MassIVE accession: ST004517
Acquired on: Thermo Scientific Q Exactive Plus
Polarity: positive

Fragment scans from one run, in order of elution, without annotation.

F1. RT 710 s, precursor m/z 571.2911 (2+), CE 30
    87.0442 <18>
    88.0232 <11>
    89.0598 <73>
    110.0362 <62>
    133.0859 <45>
    149.0234 <36>
    177.1121 <17>
    184.0443 <9>
    193.0495 <100>
    194.0529 <8>
    206.0575 <27>
    237.0759 <48>
    281.1019 <10>
    385.0917 <41>
    429.1181 <43>
    449.2387 <8>
    457.7516 <16>
    553.7723 <15>

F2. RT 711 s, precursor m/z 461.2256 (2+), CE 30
    89.0597 <25>
    133.0859 <12>
    184.0442 <22>
    193.0494 <8>
    206.0575 <100>
    206.5592 <22>
    325.1281 <14>
    325.6302 <4>
    347.1415 <19>
    347.6433 <7>
    355.6541 <9>
    369.1547 <9>
    369.6555 <4>
    377.6669 <5>
    385.0918 <14>
    429.1170 <7>
    444.1979 <5>
    473.1439 <8>

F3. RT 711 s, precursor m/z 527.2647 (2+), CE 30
    73.0288 <14>
    87.0441 <14>
    89.0597 <59>
    110.0361 <26>
    133.0858 <34>
    149.0234 <17>
    177.1119 <10>
    184.0441 <35>
    193.0494 <41>
    206.0573 <100>
    206.5591 <19>
    237.0756 <13>
    385.0916 <22>
    413.1794 <9>
    421.6939 <11>
    429.1176 <12>
    435.1938 <13>
    443.7064 <16>

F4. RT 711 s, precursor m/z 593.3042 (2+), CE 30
    87.0441 <23>
    88.0231 <13>
    89.0597 <88>
    102.0675 <10>
    110.0361 <63>
    133.0858 <61>
    149.0233 <39>
    177.1120 <22>
    184.0441 <12>
    193.0494 <100>
    206.0574 <39>
    237.0756 <49>
    281.1019 <12>
    385.0914 <41>
    429.1177 <53>
    479.7641 <11>
    575.7849 <15>
    740.4632 <10>

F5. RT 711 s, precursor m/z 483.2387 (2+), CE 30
    89.0597 <31>
    117.0908 <19>
    133.0857 <15>
    162.1122 <11>
    175.1328 <8>
    184.0440 <24>
    193.0493 <7>
    206.0573 <100>
    206.5590 <23>
    347.1411 <14>
    355.6542 <7>
    369.1542 <18>
    369.6560 <8>
    377.6670 <11>
    385.0912 <14>
    391.1673 <7>
    429.1174 <7>
    473.1440 <8>

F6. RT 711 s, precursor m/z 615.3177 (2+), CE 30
    87.0441 <29>
    88.0231 <13>
    89.0597 <100>
    110.0362 <67>
    133.0858 <74>
    149.0233 <40>
    177.1120 <29>
    184.0442 <17>
    193.0494 <98>
    206.0574 <50>
    221.1384 <12>
    237.0757 <47>
    281.1020 <13>
    385.0915 <47>
    429.1177 <68>
    473.1438 <13>
    597.7985 <19>
    784.4894 <13>

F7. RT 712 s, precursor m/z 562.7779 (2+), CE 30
    80.0548 <11>
    87.0441 <27>
    88.0231 <12>
    89.0597 <100>
    102.0676 <12>
    110.0362 <59>
    133.0858 <63>
    149.0233 <37>
    177.1120 <26>
    184.0441 <34>
    193.0494 <78>
    206.0574 <99>
    206.5590 <18>
    237.0757 <39>
    281.1019 <13>
    385.0917 <29>
    429.1181 <26>
    473.1432 <11>

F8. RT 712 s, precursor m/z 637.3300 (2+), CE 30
    88.0231 <17>
    89.0597 <100>
    102.0674 <14>
    110.0361 <63>
    124.0805 <11>
    133.0858 <78>
    149.0233 <38>
    177.1120 <30>
    184.0441 <17>
    193.0494 <81>
    206.0574 <52>
    221.1384 <13>
    237.0756 <38>
    281.1019 <11>
    385.0915 <38>
    429.1178 <56>
    473.1435 <12>
    619.8110 <12>

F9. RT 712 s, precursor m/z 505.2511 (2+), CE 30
    89.0597 <38>
    110.0362 <6>
    133.0858 <18>
    177.1119 <6>
    184.0440 <23>
    193.0494 <10>
    206.0574 <100>
    206.5590 <22>
    347.1412 <7>
    369.1543 <13>
    377.6675 <8>
    385.0916 <16>
    391.1673 <12>
    399.6808 <10>
    413.1806 <6>
    429.1176 <9>
    473.1433 <10>
    488.2253 <7>

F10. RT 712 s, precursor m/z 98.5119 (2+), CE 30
    55.0548 <18>
    57.9353 <25>
    59.5749 <9>
    63.8748 <9>
    67.9307 <72>
    70.0655 <13>
    72.9375 <30>
    79.0546 <31>
    81.0701 <100>
    87.0042 <54>
    88.0047 <10>
    90.9476 <13>
    97.0099 <10>
    98.5124 <13>
    113.9634 <16>
    116.9714 <10>
    131.9741 <17>
    176.4237 <9>

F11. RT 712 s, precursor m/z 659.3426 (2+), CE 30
    102.0675 <19>
    110.0363 <71>
    117.0910 <12>
    124.0807 <14>
    133.0859 <100>
    149.0235 <36>
    177.1122 <41>
    184.0443 <27>
    193.0496 <74>
    206.0576 <73>
    206.5592 <14>
    221.1386 <19>
    237.0759 <37>
    281.1022 <15>
    385.0918 <39>
    429.1182 <58>
    473.1446 <16>
    641.8249 <13>

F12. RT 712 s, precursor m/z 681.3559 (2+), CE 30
    102.0675 <18>
    110.0363 <68>
    117.0910 <11>
    124.0806 <14>
    133.0859 <100>
    149.0235 <43>
    177.1122 <46>
    184.0443 <25>
    193.0496 <72>
    206.0576 <71>
    206.5593 <13>
    221.1386 <19>
    237.0760 <36>
    281.1023 <14>
    385.0918 <42>
    429.1183 <61>
    473.1444 <18>
    663.8385 <13>

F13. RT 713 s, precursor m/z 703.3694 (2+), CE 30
    102.0675 <16>
    110.0363 <59>
    117.0910 <13>
    124.0806 <14>
    133.0859 <100>
    149.0235 <35>
    177.1122 <45>
    184.0443 <25>
    193.0496 <64>
    199.1252 <10>
    206.0576 <69>
    206.5592 <14>
    221.1386 <20>
    237.0760 <32>
    281.1024 <13>
    385.0918 <40>
    429.1183 <56>
    473.1445 <18>

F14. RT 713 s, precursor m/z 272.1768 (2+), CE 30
    55.0548 <46>
    57.0705 <14>
    60.0812 <16>
    67.7918 <46>
    69.0704 <69>
    81.0700 <16>
    83.0857 <53>
    85.0285 <100>
    88.0395 <26>
    95.0856 <19>
    97.1011 <37>
    97.4275 <14>
    144.1024 <13>
    144.5665 <23>
    148.5963 <17>
    162.1126 <21>
    447.2533 <14>
    461.2690 <15>

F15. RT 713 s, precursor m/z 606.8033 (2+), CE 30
    87.0441 <30>
    88.0231 <10>
    89.0597 <100>
    102.0674 <16>
    110.0361 <39>
    124.0805 <9>
    133.0858 <66>
    149.0233 <25>
    177.1120 <29>
    184.0441 <31>
    193.0494 <48>
    206.0574 <84>
    206.5591 <16>
    221.1384 <12>
    237.0757 <18>
    281.1021 <9>
    385.0916 <23>
    429.1180 <18>

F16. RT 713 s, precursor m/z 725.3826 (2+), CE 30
    102.0675 <19>
    110.0362 <50>
    117.0909 <14>
    124.0805 <14>
    133.0858 <100>
    149.0233 <35>
    177.1121 <44>
    184.0441 <26>
    193.0495 <68>
    199.1252 <12>
    206.0574 <70>
    206.5592 <14>
    221.1384 <18>
    237.0758 <31>
    281.1020 <12>
    385.0916 <43>
    429.1179 <53>
    473.1437 <17>

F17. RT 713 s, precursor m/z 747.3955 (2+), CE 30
    110.0362 <55>
    117.0909 <13>
    124.0806 <11>
    133.0858 <100>
    149.0233 <35>
    177.1121 <42>
    184.0442 <25>
    193.0495 <64>
    206.0574 <71>
    206.5591 <15>
    221.1385 <18>
    237.0757 <31>
    281.1020 <14>
    385.0916 <46>
    429.1179 <57>
    430.1215 <10>
    473.1441 <19>
    747.3955 <15>

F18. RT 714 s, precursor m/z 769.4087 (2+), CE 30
    110.0362 <43>
    117.0909 <13>
    133.0858 <100>
    149.0234 <32>
    177.1121 <41>
    184.0442 <25>
    193.0495 <63>
    206.0575 <75>
    206.5592 <19>
    221.1385 <17>
    237.0757 <27>
    281.1021 <12>
    385.0916 <46>
    386.0951 <11>
    429.1181 <54>
    430.1216 <14>
    473.1440 <20>
    769.4139 <12>

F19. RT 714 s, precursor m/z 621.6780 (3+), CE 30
    133.0858 <63>
    146.0937 <6>
    149.0234 <29>
    162.0311 <12>
    177.1121 <32>
    184.0441 <33>
    193.0495 <61>
    194.0530 <6>
    199.1251 <9>
    206.0574 <100>
    206.5592 <24>
    221.1385 <17>
    237.0757 <26>
    281.1020 <10>
    325.1285 <8>
    385.0916 <32>
    429.1180 <30>
    473.1443 <12>

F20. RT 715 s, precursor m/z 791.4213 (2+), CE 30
    110.0362 <41>
    117.0909 <13>
    124.0806 <11>
    131.0702 <10>
    133.0859 <100>
    149.0234 <25>
    177.1121 <42>
    184.0443 <26>
    193.0495 <48>
    206.0575 <83>
    206.5592 <20>
    221.1385 <15>
    237.0758 <23>
    281.1018 <13>
    385.0918 <37>
    429.1180 <37>
    473.1447 <19>
    791.4231 <17>

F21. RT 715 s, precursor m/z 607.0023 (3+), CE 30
    133.0858 <52>
    149.0234 <20>
    162.0311 <11>
    177.1121 <28>
    184.0442 <31>
    184.5460 <6>
    193.0495 <39>
    199.1253 <7>
    206.0575 <100>
    206.5592 <23>
    221.1384 <13>
    237.0758 <16>
    281.1019 <7>
    325.1289 <5>
    385.0917 <23>
    386.0953 <5>
    429.1180 <18>
    473.1440 <10>

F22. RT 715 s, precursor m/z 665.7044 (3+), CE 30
    146.0937 <6>
    149.0234 <16>
    162.0312 <11>
    177.1121 <30>
    184.0442 <32>
    184.5459 <7>
    193.0495 <36>
    199.1253 <10>
    206.0575 <100>
    206.5592 <23>
    221.1385 <17>
    237.0759 <16>
    243.1516 <5>
    281.1021 <8>
    325.1281 <6>
    385.0918 <23>
    429.1182 <20>
    473.1443 <12>

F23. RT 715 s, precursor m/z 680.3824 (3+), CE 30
    149.0234 <18>
    162.0311 <10>
    177.1120 <27>
    184.0442 <35>
    184.5459 <7>
    193.0495 <35>
    199.1252 <6>
    206.0575 <100>
    206.5591 <23>
    221.1385 <11>
    237.0757 <17>
    281.1021 <8>
    325.1284 <6>
    385.0917 <27>
    386.0955 <5>
    429.1180 <21>
    473.1443 <12>
    517.1712 <5>

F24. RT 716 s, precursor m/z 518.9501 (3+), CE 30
    110.0361 <9>
    133.0858 <29>
    149.0234 <7>
    162.0312 <8>
    177.1121 <13>
    184.0442 <30>
    184.5461 <6>
    193.0496 <16>
    206.0574 <100>
    206.5592 <22>
    221.1386 <5>
    237.0758 <5>
    369.1545 <5>
    385.0920 <16>
    386.0946 <6>
    391.1681 <4>
    429.1182 <7>
    473.1436 <7>

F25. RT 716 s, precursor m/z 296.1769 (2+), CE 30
    60.0813 <28>
    67.0547 <17>
    79.0545 <14>
    81.0701 <18>
    85.0285 <100>
    88.0393 <9>
    91.0542 <14>
    93.0698 <15>
    95.0854 <15>
    105.0698 <13>
    107.0854 <10>
    119.0855 <11>
    131.0854 <11>
    133.1010 <10>
    144.1019 <12>
    162.1124 <9>
    235.6669 <13>
    296.1779 <16>

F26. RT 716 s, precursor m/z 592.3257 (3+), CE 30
    124.0805 <5>
    133.0858 <42>
    149.0234 <11>
    162.0312 <9>
    177.1121 <19>
    184.0442 <29>
    184.5458 <6>
    193.0495 <20>
    199.1253 <5>
    206.0574 <100>
    206.5591 <24>
    221.1384 <8>
    237.0758 <7>
    281.1023 <5>
    385.0916 <17>
    429.1180 <10>
    473.1441 <9>
    517.1699 <4>

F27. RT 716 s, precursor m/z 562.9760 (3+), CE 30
    133.0858 <36>
    149.0233 <12>
    162.0311 <9>
    177.1120 <16>
    184.0442 <27>
    184.5459 <6>
    193.0495 <18>
    206.0575 <100>
    206.5591 <22>
    207.0608 <4>
    221.1387 <7>
    237.0760 <6>
    281.1023 <4>
    385.0919 <17>
    386.0954 <6>
    429.1184 <9>
    473.1447 <8>
    517.1707 <4>

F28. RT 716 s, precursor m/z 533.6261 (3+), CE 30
    124.0805 <5>
    131.0702 <4>
    133.0858 <38>
    149.0234 <7>
    162.0310 <8>
    177.1120 <15>
    184.0442 <30>
    184.5457 <6>
    193.0495 <15>
    206.0574 <100>
    206.5592 <23>
    207.0613 <4>
    221.1384 <6>
    237.0760 <5>
    385.0916 <14>
    429.1192 <8>
    473.1447 <7>
    517.1689 <4>

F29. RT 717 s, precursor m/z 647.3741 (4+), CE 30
    184.0442 <26>
    184.5460 <7>
    193.0495 <31>
    199.1252 <11>
    206.0574 <100>
    206.5591 <23>
    207.0606 <6>
    221.1384 <18>
    237.0758 <15>
    243.1514 <8>
    265.1646 <6>
    281.1021 <11>
    283.1751 <5>
    325.1281 <8>
    369.1548 <7>
    385.0919 <18>
    429.1178 <12>
    473.1445 <10>

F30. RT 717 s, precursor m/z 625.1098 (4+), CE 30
    177.1121 <26>
    184.0442 <29>
    184.5457 <7>
    193.0495 <25>
    199.1252 <8>
    206.0575 <100>
    206.5592 <23>
    207.0604 <6>
    221.1384 <12>
    237.0758 <12>
    243.1509 <4>
    281.1025 <10>
    325.1282 <7>
    369.1543 <4>
    385.0917 <18>
    429.1182 <11>
    473.1434 <8>
    517.1710 <4>

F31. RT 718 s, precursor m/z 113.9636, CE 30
    50.1800 <11>
    51.5699 <12>
    67.7823 <100>
    77.4445 <10>
    77.4681 <10>
    83.6728 <9>
    97.4229 <49>
    98.7388 <10>

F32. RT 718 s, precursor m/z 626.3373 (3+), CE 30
    131.0702 <6>
    133.0858 <55>
    149.0234 <17>
    162.0311 <12>
    177.1120 <30>
    184.0442 <36>
    184.5457 <7>
    193.0494 <29>
    199.1253 <8>
    206.0574 <100>
    206.5591 <21>
    221.1385 <12>
    237.0758 <11>
    281.1020 <9>
    325.1285 <6>
    385.0915 <17>
    429.1185 <10>
    473.1451 <9>

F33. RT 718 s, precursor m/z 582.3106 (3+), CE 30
    124.0805 <8>
    133.0858 <48>
    149.0234 <12>
    162.0313 <9>
    177.1120 <24>
    184.0442 <27>
    184.5462 <6>
    193.0495 <20>
    199.1251 <8>
    206.0574 <100>
    206.5591 <22>
    221.1384 <10>
    237.0760 <8>
    274.2740 <9>
    281.1021 <7>
    385.0916 <14>
    429.1179 <9>
    473.1441 <8>

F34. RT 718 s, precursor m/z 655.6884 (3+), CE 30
    146.0937 <8>
    149.0233 <18>
    162.0311 <14>
    168.1068 <7>
    177.1120 <35>
    184.0442 <34>
    184.5461 <7>
    193.0495 <34>
    199.1252 <10>
    206.0574 <100>
    206.5591 <25>
    221.1385 <16>
    237.0757 <17>
    281.1020 <11>
    325.1283 <9>
    385.0917 <19>
    429.1179 <11>
    473.1454 <9>

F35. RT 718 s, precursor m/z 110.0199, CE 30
    53.3692 <16>
    53.8860 <18>
    68.5113 <21>
    96.3641 <16>
    97.4247 <100>
    100.9867 <17>

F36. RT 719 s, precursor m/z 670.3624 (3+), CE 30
    146.0938 <8>
    149.0235 <21>
    162.0312 <13>
    168.1069 <7>
    177.1122 <36>
    184.0444 <35>
    184.5460 <8>
    193.0496 <41>
    199.1255 <9>
    206.0576 <100>
    206.5592 <23>
    221.1386 <15>
    237.0759 <21>
    281.1024 <14>
    325.1288 <9>
    385.0919 <19>
    429.1187 <12>
    473.1450 <8>

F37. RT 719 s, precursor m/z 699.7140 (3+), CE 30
    146.0938 <11>
    149.0234 <23>
    162.0312 <10>
    168.1067 <7>
    176.0755 <7>
    177.1122 <44>
    184.0444 <33>
    193.0496 <43>
    199.1253 <14>
    206.0576 <100>
    206.5593 <22>
    221.1387 <22>
    237.0760 <23>
    281.1021 <14>
    325.1286 <9>
    385.0921 <22>
    429.1182 <14>
    473.1462 <9>

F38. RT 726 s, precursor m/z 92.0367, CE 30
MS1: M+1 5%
    52.0188 <100>
    65.0265 <18>
    89.0022 <86>

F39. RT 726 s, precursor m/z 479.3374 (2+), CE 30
    73.0288 <24>
    81.0701 <16>
    87.0441 <49>
    89.0598 <100>
    101.0596 <15>
    110.0362 <33>
    117.0909 <66>
    133.0858 <72>
    162.0310 <15>
    175.1326 <18>
    177.1122 <19>
    184.0440 <32>
    193.0492 <18>
    206.0574 <87>
    206.5587 <17>
    443.3175 <15>
    461.3301 <23>
    479.3428 <52>

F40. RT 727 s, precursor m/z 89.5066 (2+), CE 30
    55.9350 <5>
    72.9375 <28>
    74.9980 <5>
    75.4964 <4>
    77.9990 <6>
    84.5013 <4>
    86.5057 <5>
    87.0041 <90>
    96.0092 <20>
    98.5119 <22>
    108.9582 <14>
    110.0201 <3>
    113.9636 <100>
    115.9639 <8>
    116.9718 <3>
    131.9742 <67>
    133.9745 <3>
    154.9901 <14>

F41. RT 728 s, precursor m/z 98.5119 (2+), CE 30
    51.0240 <11>
    55.0549 <18>
    56.9426 <22>
    57.9354 <61>
    68.4867 <39>
    70.0657 <18>
    72.9376 <46>
    79.0546 <44>
    81.0701 <100>
    87.0042 <35>
    88.0043 <24>
    90.9476 <20>
    96.0093 <13>
    98.5118 <16>
    113.9636 <36>
    115.9639 <15>
    131.9745 <19>
    178.9764 <11>

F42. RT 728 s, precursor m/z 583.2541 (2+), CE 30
    87.0442 <38>
    88.0231 <13>
    89.0597 <100>
    101.0597 <19>
    102.0676 <16>
    103.0389 <12>
    110.0361 <38>
    133.0859 <74>
    149.0235 <18>
    177.1121 <34>
    184.0444 <25>
    193.0495 <31>
    206.0574 <75>
    206.5587 <19>
    237.0767 <11>
    297.1235 <49>
    302.0789 <31>
    583.2546 <75>

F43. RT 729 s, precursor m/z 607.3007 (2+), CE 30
    87.0442 <35>
    89.0598 <100>
    102.0675 <15>
    110.0362 <48>
    124.0808 <12>
    133.0858 <71>
    149.0234 <33>
    177.1121 <31>
    184.0443 <30>
    193.0495 <68>
    206.0575 <84>
    206.5593 <21>
    221.1384 <11>
    237.0759 <29>
    302.0786 <35>
    302.5799 <14>
    385.0919 <29>
    429.1183 <26>

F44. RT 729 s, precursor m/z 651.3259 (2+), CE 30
    102.0676 <18>
    103.0389 <12>
    110.0363 <51>
    117.0910 <11>
    124.0807 <15>
    133.0859 <86>
    149.0235 <33>
    177.1121 <39>
    184.0443 <35>
    193.0496 <56>
    206.0576 <100>
    206.5593 <25>
    221.1388 <18>
    237.0758 <23>
    302.0788 <44>
    302.5802 <18>
    385.0921 <24>
    429.1184 <23>

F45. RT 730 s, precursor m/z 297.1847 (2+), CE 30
    55.0549 <20>
    60.0813 <41>
    67.0548 <31>
    67.7722 <72>
    69.0705 <21>
    81.0701 <40>
    85.0285 <100>
    88.0396 <21>
    91.0541 <20>
    93.0698 <20>
    95.0856 <44>
    97.4228 <32>
    109.1015 <20>
    121.1012 <20>
    135.1171 <18>
    144.1021 <21>
    162.1130 <18>
    279.2262 <27>

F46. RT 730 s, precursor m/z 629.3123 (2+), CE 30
    87.0441 <36>
    89.0598 <99>
    101.0597 <20>
    102.0675 <18>
    110.0362 <43>
    133.0858 <75>
    149.0233 <27>
    177.1122 <32>
    184.0443 <35>
    193.0495 <48>
    206.0575 <100>
    206.5591 <19>
    221.1388 <12>
    237.0759 <16>
    302.0787 <33>
    302.5804 <13>
    385.0919 <21>
    429.1179 <18>

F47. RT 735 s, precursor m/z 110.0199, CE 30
    59.2752 <21>
    62.5643 <23>
    68.4241 <100>
    68.4273 <25>
    81.1729 <23>
    82.2329 <22>
    97.4238 <57>

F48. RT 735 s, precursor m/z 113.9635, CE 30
    56.2520 <14>
    61.5467 <15>
    70.4955 <14>
    97.4257 <100>

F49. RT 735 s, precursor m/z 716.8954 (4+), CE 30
    199.1252 <13>
    206.0575 <77>
    206.5591 <19>
    221.1385 <25>
    237.0759 <35>
    243.1517 <9>
    280.0657 <13>
    281.1024 <14>
    302.0787 <100>
    302.5804 <35>
    325.1285 <10>
    385.0917 <33>
    429.1183 <17>
    473.1453 <10>
    577.1348 <13>
    621.1605 <14>
    713.1402 <9>
    950.1844 <10>

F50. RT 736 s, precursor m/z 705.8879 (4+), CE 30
    194.0528 <8>
    199.1252 <11>
    206.0575 <68>
    206.5591 <16>
    221.1385 <18>
    237.0758 <28>
    280.0652 <10>
    281.1019 <15>
    302.0786 <100>
    302.5803 <36>
    303.0818 <8>
    325.1289 <8>
    385.0917 <25>
    429.1183 <17>
    577.1351 <12>
    621.1609 <12>
    701.8857 <7>
    935.5118 <8>

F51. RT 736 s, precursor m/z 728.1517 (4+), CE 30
    206.0576 <75>
    206.5592 <19>
    221.1384 <20>
    237.0758 <36>
    280.0648 <10>
    281.1020 <17>
    283.1746 <7>
    302.0786 <100>
    302.5804 <34>
    325.1286 <10>
    369.1546 <7>
    385.0921 <29>
    386.0951 <7>
    398.0996 <11>
    429.1183 <18>
    473.1435 <10>
    577.1348 <16>
    621.1616 <10>

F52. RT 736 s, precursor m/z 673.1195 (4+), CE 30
    193.0496 <50>
    199.1252 <9>
    206.0576 <63>
    206.5596 <16>
    221.1386 <16>
    237.0759 <19>
    280.0653 <12>
    281.1023 <11>
    302.0788 <100>
    302.5805 <36>
    303.0821 <8>
    325.1285 <7>
    385.0922 <20>
    398.0996 <7>
    429.1187 <12>
    473.1445 <6>
    577.1349 <10>
    621.1625 <6>

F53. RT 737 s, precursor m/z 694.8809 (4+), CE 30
    193.0495 <62>
    194.0528 <7>
    199.1254 <10>
    206.0574 <72>
    206.5591 <19>
    221.1384 <19>
    237.0757 <28>
    280.0653 <10>
    281.1016 <13>
    302.0786 <100>
    302.5801 <33>
    325.1287 <9>
    385.0916 <27>
    398.0994 <10>
    429.1178 <16>
    473.1442 <9>
    577.1350 <12>
    621.1613 <8>

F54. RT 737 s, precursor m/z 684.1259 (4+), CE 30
    193.0496 <61>
    199.1251 <9>
    206.0576 <69>
    206.5593 <15>
    221.1385 <22>
    237.0760 <29>
    243.1514 <7>
    280.0656 <12>
    281.1021 <16>
    302.0788 <100>
    302.5806 <41>
    303.0821 <9>
    325.1292 <8>
    385.0919 <24>
    398.0994 <10>
    429.1180 <15>
    577.1350 <13>
    621.1603 <9>

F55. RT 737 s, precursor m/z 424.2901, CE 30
    59.0498 <2>
    81.0702 <2>
    85.0286 <2>
    101.0597 <100>
    102.0629 <2>
    115.0753 <3>
    159.1017 <2>
    177.1121 <2>
    211.1484 <2>
    217.1431 <3>
    229.1600 <2>
    245.1539 <2>
    335.2366 <7>
    353.2474 <21>
    354.2525 <2>
    371.2582 <74>
    372.2615 <8>
    389.2690 <5>

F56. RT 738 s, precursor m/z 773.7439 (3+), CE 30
    177.1121 <37>
    184.0443 <20>
    193.0495 <100>
    194.0530 <12>
    206.0576 <70>
    206.5592 <15>
    221.1388 <17>
    237.0759 <45>
    281.1019 <16>
    302.0788 <99>
    302.5805 <33>
    385.0919 <34>
    429.1175 <19>
    577.1349 <23>
    621.1608 <29>
    622.1630 <10>
    762.4001 <13>
    773.7472 <14>

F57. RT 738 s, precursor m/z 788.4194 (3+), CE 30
    177.1121 <32>
    184.0444 <25>
    184.0730 <14>
    193.0496 <99>
    194.0532 <9>
    206.0576 <61>
    206.5593 <14>
    221.1385 <14>
    237.0759 <43>
    280.0655 <13>
    281.1023 <15>
    302.0788 <100>
    302.5804 <34>
    385.0919 <35>
    429.1187 <22>
    577.1346 <23>
    621.1605 <22>
    788.4244 <14>

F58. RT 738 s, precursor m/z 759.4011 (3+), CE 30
    177.1122 <33>
    184.0446 <22>
    184.0731 <29>
    193.0496 <90>
    206.0576 <66>
    206.5592 <17>
    221.1387 <16>
    237.0760 <36>
    280.0656 <14>
    281.1019 <14>
    302.0788 <100>
    302.5805 <35>
    385.0917 <31>
    429.1180 <18>
    577.1349 <20>
    621.1606 <22>
    665.1857 <10>
    759.4082 <11>

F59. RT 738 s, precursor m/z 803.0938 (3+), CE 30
    177.1122 <44>
    184.0443 <26>
    193.0496 <98>
    206.0576 <74>
    206.5592 <17>
    221.1384 <21>
    237.0759 <43>
    302.0788 <100>
    302.5806 <33>
    355.2638 <30>
    356.2670 <30>
    373.2742 <18>
    374.2774 <20>
    385.0917 <38>
    429.1184 <22>
    577.1345 <26>
    621.1599 <25>
    803.0972 <18>

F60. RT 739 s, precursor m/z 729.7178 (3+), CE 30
    162.0311 <8>
    177.1122 <26>
    184.0443 <21>
    193.0496 <73>
    194.0531 <8>
    206.0576 <56>
    206.5594 <14>
    221.1385 <12>
    237.0759 <29>
    280.0657 <10>
    281.1021 <11>
    302.0788 <100>
    302.5805 <30>
    303.0821 <8>
    385.0920 <23>
    429.1183 <15>
    577.1338 <14>
    621.1606 <14>

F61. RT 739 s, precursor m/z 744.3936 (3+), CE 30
    177.1122 <29>
    184.0444 <17>
    193.0496 <75>
    199.1254 <7>
    206.0577 <50>
    206.5594 <11>
    221.1387 <14>
    237.0760 <35>
    281.1022 <14>
    302.0788 <100>
    302.5806 <32>
    385.0921 <25>
    398.0995 <7>
    429.1184 <19>
    473.1430 <7>
    577.1345 <13>
    621.1603 <15>
    665.1880 <10>

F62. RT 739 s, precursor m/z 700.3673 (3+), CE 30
    149.0234 <49>
    177.1122 <27>
    184.0443 <18>
    193.0496 <89>
    206.0576 <57>
    206.5593 <14>
    221.1387 <12>
    237.0759 <65>
    280.0653 <10>
    281.1018 <10>
    302.0788 <100>
    302.5805 <36>
    385.0918 <31>
    429.1183 <26>
    473.1447 <15>
    577.1351 <15>
    621.1610 <18>
    665.1867 <22>

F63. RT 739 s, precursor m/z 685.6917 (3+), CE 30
    149.0234 <39>
    177.1122 <28>
    184.0443 <20>
    193.0496 <74>
    194.0529 <8>
    206.0576 <59>
    206.5592 <14>
    221.1385 <12>
    237.0759 <27>
    280.0655 <12>
    281.1020 <10>
    302.0788 <100>
    302.5805 <37>
    385.0919 <27>
    429.1185 <16>
    577.1347 <14>
    610.3340 <8>
    621.1614 <12>

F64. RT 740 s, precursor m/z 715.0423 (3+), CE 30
    149.0235 <37>
    177.1122 <32>
    184.0443 <20>
    193.0496 <63>
    206.0576 <59>
    206.5592 <14>
    221.1387 <15>
    237.0759 <25>
    280.0656 <10>
    281.1020 <12>
    302.0788 <100>
    302.5805 <34>
    303.0820 <9>
    385.0920 <21>
    398.0999 <10>
    429.1180 <13>
    577.1355 <13>
    621.1605 <11>

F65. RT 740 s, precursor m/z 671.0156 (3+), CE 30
    149.0235 <32>
    177.1122 <23>
    184.0443 <18>
    193.0496 <57>
    194.0530 <6>
    206.0576 <52>
    206.5592 <13>
    221.1386 <12>
    237.0761 <19>
    280.0656 <11>
    281.1021 <10>
    302.0788 <100>
    302.5805 <37>
    303.0816 <8>
    385.0920 <21>
    429.1185 <10>
    577.1350 <9>
    621.1613 <9>

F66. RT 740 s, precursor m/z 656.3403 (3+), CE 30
    149.0235 <27>
    177.1121 <19>
    184.0443 <14>
    193.0497 <52>
    206.0577 <49>
    206.5593 <12>
    221.1387 <10>
    237.0760 <19>
    280.0655 <12>
    281.1018 <8>
    302.0789 <100>
    302.5805 <30>
    325.1287 <5>
    385.0919 <19>
    429.1186 <12>
    577.1345 <11>
    621.1610 <9>
    665.1884 <6>

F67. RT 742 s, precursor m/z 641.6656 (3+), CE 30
    133.0858 <45>
    149.0233 <24>
    177.1120 <24>
    184.0442 <13>
    193.0495 <38>
    206.0575 <49>
    206.5592 <12>
    221.1385 <10>
    237.0756 <13>
    280.0654 <11>
    281.1020 <10>
    302.0786 <100>
    302.5803 <32>
    325.1279 <6>
    385.0917 <14>
    398.0996 <7>
    429.1182 <7>
    577.1339 <9>

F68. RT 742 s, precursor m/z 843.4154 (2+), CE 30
    133.0858 <70>
    149.0234 <89>
    177.1121 <28>
    184.0441 <22>
    193.0495 <100>
    206.0574 <43>
    237.0758 <34>
    280.0656 <13>
    281.1020 <13>
    302.0786 <81>
    302.5801 <25>
    385.0918 <28>
    429.1180 <17>
    577.1340 <27>
    621.1602 <42>
    665.1859 <15>
    835.4051 <12>
    843.4149 <20>

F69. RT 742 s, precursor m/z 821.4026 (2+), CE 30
    133.0858 <85>
    149.0234 <80>
    177.1120 <35>
    184.0443 <21>
    193.0495 <100>
    206.0576 <46>
    237.0757 <39>
    281.1022 <14>
    302.0786 <92>
    302.5802 <28>
    385.0916 <29>
    429.1182 <17>
    577.1343 <33>
    621.1599 <50>
    622.1616 <14>
    665.1863 <17>
    803.8853 <15>
    821.4048 <23>

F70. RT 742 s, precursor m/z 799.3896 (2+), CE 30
    110.0361 <29>
    133.0858 <83>
    149.0233 <69>
    177.1120 <34>
    184.0441 <18>
    193.0495 <100>
    206.0575 <50>
    237.0758 <36>
    281.1018 <13>
    302.0786 <92>
    302.5802 <28>
    385.0915 <29>
    429.1178 <17>
    577.1337 <31>
    621.1600 <43>
    665.1866 <15>
    790.8772 <14>
    799.3890 <17>

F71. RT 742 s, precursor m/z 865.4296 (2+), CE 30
    133.0858 <85>
    149.0234 <70>
    177.1120 <30>
    184.0443 <17>
    193.0494 <78>
    206.0574 <50>
    221.1383 <12>
    237.0757 <32>
    281.1019 <14>
    302.0785 <100>
    302.5806 <28>
    385.0918 <24>
    429.1182 <13>
    577.1339 <29>
    621.1602 <36>
    665.1861 <17>
    856.9173 <15>
    865.4301 <28>

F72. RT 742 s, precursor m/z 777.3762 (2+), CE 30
    110.0362 <31>
    133.0858 <75>
    149.0234 <68>
    177.1120 <30>
    184.0443 <16>
    193.0495 <100>
    206.0575 <51>
    237.0757 <39>
    302.0786 <97>
    302.5803 <26>
    385.0916 <30>
    429.1181 <18>
    577.1340 <29>
    621.1602 <40>
    622.1640 <12>
    665.1862 <14>
    760.3583 <12>
    768.8629 <14>

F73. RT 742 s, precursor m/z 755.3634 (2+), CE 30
    110.0362 <31>
    133.0858 <72>
    149.0234 <70>
    177.1121 <28>
    184.0441 <20>
    193.0495 <100>
    206.0575 <50>
    206.5592 <11>
    221.1383 <15>
    237.0759 <41>
    302.0786 <77>
    302.5804 <21>
    385.0916 <29>
    429.1182 <17>
    577.1339 <25>
    621.1602 <42>
    665.1866 <12>
    737.8459 <19>

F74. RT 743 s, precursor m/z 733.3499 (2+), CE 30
    110.0362 <30>
    133.0858 <64>
    149.0233 <64>
    177.1120 <23>
    184.0442 <19>
    193.0494 <100>
    206.0574 <52>
    237.0758 <41>
    281.1019 <11>
    302.0786 <72>
    302.5801 <19>
    385.0917 <31>
    429.1177 <19>
    577.1342 <23>
    621.1598 <38>
    715.8330 <20>
    716.3343 <13>
    828.5151 <11>
